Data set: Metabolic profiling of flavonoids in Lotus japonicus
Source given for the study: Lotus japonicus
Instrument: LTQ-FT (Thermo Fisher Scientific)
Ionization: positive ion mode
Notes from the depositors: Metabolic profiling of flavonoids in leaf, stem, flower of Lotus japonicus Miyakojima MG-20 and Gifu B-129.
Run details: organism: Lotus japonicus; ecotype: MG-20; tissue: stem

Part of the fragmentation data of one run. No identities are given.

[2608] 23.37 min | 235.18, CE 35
strong (>30%): 85.95
medium (5-30%): 86.88

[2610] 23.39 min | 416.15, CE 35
strong (>30%): 389.05
medium (5-30%): 317.03 344.00 390.07
weak (<5%): 284.04

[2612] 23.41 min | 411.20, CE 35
strong (>30%): 294.96 394.03
medium (5-30%): 232.04 281.05 394.99
weak (<5%): 280.04

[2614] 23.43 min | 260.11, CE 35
strong (>30%): 97.94 242.01
medium (5-30%): 98.95 242.95

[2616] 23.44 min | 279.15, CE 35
strong (>30%): 162.86 179.96 262.07
medium (5-30%): 144.90 180.81 230.45 234.79 261.08 263.02
weak (<5%): 97.95 126.91 236.74

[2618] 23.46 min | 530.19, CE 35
strong (>30%): 401.09
medium (5-30%): 241.01 402.09
weak (<5%): 441.08

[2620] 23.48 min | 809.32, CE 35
strong (>30%): 679.81 680.31 736.36 736.76
medium (5-30%): 416.10 665.78 666.19 680.09 722.31 722.68 727.81 787.73 788.27 793.28
weak (<5%): 308.11 389.14 626.19 727.29 792.73 793.73

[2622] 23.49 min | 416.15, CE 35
strong (>30%): 389.04
medium (5-30%): 317.02 344.01 390.05
weak (<5%): 284.06

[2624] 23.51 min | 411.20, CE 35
strong (>30%): 294.94 394.05
medium (5-30%): 395.05
weak (<5%): 232.04

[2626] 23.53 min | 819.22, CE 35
strong (>30%): 333.01 441.87 494.87 656.75
medium (5-30%): 317.86 345.92 347.78 424.82 425.13 439.86 440.90 442.86 443.88 620.97 621.37 621.78 622.38 656.01
weak (<5%): 241.90 343.74 348.05 416.17 438.03 535.86 536.07 655.73 685.36

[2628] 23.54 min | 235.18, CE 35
strong (>30%): 85.96
medium (5-30%): 86.97

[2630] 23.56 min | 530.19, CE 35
strong (>30%): 401.04
medium (5-30%): 240.99 398.55 402.06
weak (<5%): 441.06
